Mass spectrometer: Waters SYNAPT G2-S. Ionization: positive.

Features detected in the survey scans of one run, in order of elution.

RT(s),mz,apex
764,238.186,2.2e2
765,133.928,2.8e2
765,135.925,3.2e2
765,126.970,2.4e2
765,307.183,3.4e2
767,621.326,2.4e2
767,131.084,3.5e2
768,321.127,4.5e2
769,411.016,4.2e2
769,319.953,2.3e2
769,341.087,3.0e2
769,105.069,3.2e2
769,437.471,2.8e2
769,337.097,4.5e2
769,141.958,2.2e2
770,595.310,2.5e2
770,126.970,2.9e2
770,302.983,2.5e2
770,316.317,3.6e2
770,105.032,2.6e2
770,321.135,2.6e2
770,104.009,2.3e2
770,334.087,2.2e2
770,307.187,2.2e2
771,411.014,4.2e2
771,350.249,3.1e2
771,119.084,3.5e2
771,229.083,3.2e2
771,98.960,4.4e2
771,118.065,2.6e2
771,136.060,2.6e2
772,621.325,2.6e2
772,162.135,2.2e2
772,316.320,3.5e2
772,125.985,3.0e2
772,175.147,2.9e2
773,235.168,2.6e2
773,338.103,2.4e2
773,97.968,3.4e2
773,141.958,2.3e2
773,302.986,3.2e2
774,272.294,2.9e2
774,307.184,2.7e2
775,133.930,2.1e2
775,321.130,3.4e2
775,199.178,2.9e2
775,595.311,2.2e2
776,175.146,2.6e2
776,171.147,2.9e2
776,279.090,4.0e2
776,133.928,2.5e2
776,119.084,2.6e2
776,137.986,4.5e2
776,141.959,2.6e2
776,125.986,3.3e2
777,135.926,2.1e2
777,100.956,3.4e2
778,113.963,3.7e2
778,621.321,2.4e2
779,411.011,2.9e2
780,181.120,4.1e2
780,175.130,2.5e2
781,202.166,2.9e2
781,300.991,2.6e2
781,541.266,2.3e2
781,604.316,2.3e2
781,411.017,2.6e2
781,105.033,2.6e2
781,621.328,2.5e2
781,131.929,2.4e2
782,244.225,2.6e2
782,141.982,3.1e2
782,171.147,3.4e2
782,104.008,2.5e2
782,199.178,2.5e2
783,194.116,2.1e2
783,97.968,4.4e2
783,437.471,2.7e2
783,319.950,2.2e2
784,337.103,2.6e2
784,115.956,2.5e2
784,171.148,3.0e2
784,604.317,2.6e2
784,103.074,2.3e2
785,259.168,2.3e2
785,337.098,2.7e2
785,125.985,3.6e2
785,126.971,2.4e2
785,569.295,2.4e2
786,354.282,2.4e2
786,214.913,2.4e2
787,115.957,3.1e2
787,251.142,2.9e2
787,201.162,2.7e2
787,133.931,2.2e2
787,251.145,2.7e2
787,126.971,2.7e2
789,98.961,4.7e2
789,124.085,2.7e2
789,131.928,2.4e2
789,97.968,3.9e2
790,133.928,3.6e2
791,284.294,3.4e2
791,374.325,2.4e2
792,374.321,4.3e2
792,171.148,4.0e2
792,621.324,2.7e2
792,194.114,2.2e2
794,137.986,4.0e2
794,141.982,2.4e2
794,131.930,2.3e2
795,113.963,4.6e2
795,411.017,3.8e2
795,229.084,2.2e2
795,179.063,2.2e2
795,621.324,3.8e2
796,304.299,2.9e2
796,347.971,3.5e2
796,141.982,2.2e2
797,316.318,4.0e2
797,100.956,2.8e2
797,643.869,2.8e2
798,131.928,2.4e2
798,149.057,2.5e2
799,115.957,2.8e2
799,437.467,2.7e2
799,621.321,2.3e2
799,137.987,3.8e2
799,411.019,2.2e2
800,645.323,2.5e2
801,141.957,2.6e2
802,104.008,2.1e2
803,171.148,2.9e2
803,115.957,2.8e2
803,259.278,2.7e2
803,284.291,2.2e2
804,97.968,3.0e2
804,133.927,3.3e2
804,411.011,3.2e2
805,99.511,2.1e2
807,627.313,2.1e2
807,113.963,3.8e2
808,227.177,2.3e2
808,187.144,2.3e2
809,171.147,3.1e2
809,149.058,2.6e2
809,141.957,2.4e2
809,131.929,2.2e2
809,604.318,2.3e2
809,332.312,4.4e2
809,115.957,3.0e2
809,621.323,3.5e2
809,113.964,2.5e2
809,305.300,2.3e2
810,141.982,3.4e2
811,187.124,2.3e2
812,126.971,2.5e2
812,97.968,3.0e2
812,137.986,3.8e2
813,171.149,2.8e2
813,541.258,3.1e2
814,115.957,2.7e2
814,133.930,2.1e2
814,137.986,3.7e2
814,354.282,2.5e2
814,300.286,3.4e2
814,194.115,2.3e2
815,171.147,2.6e2
815,621.321,2.4e2
815,411.014,3.3e2
816,141.982,2.5e2
816,279.088,2.2e2
816,131.929,2.6e2
816,285.027,2.4e2
817,133.929,3.1e2
817,133.927,3.2e2
818,141.958,2.3e2
818,171.150,2.1e2
818,621.324,3.3e2
818,286.024,2.2e2
820,97.968,2.6e2
820,135.925,2.2e2
820,125.985,4.2e2
821,100.957,4.2e2
821,603.322,3.2e2
821,621.320,2.6e2
822,171.147,3.1e2
822,258.276,2.3e2
822,304.293,2.2e2
822,411.015,4.3e2
822,97.968,2.8e2
822,104.008,2.3e2
823,133.064,2.5e2
823,143.959,2.1e2
823,100.956,2.7e2
823,604.314,2.2e2
824,194.115,2.2e2
825,141.982,2.7e2
825,621.327,2.7e2
825,304.297,2.8e2
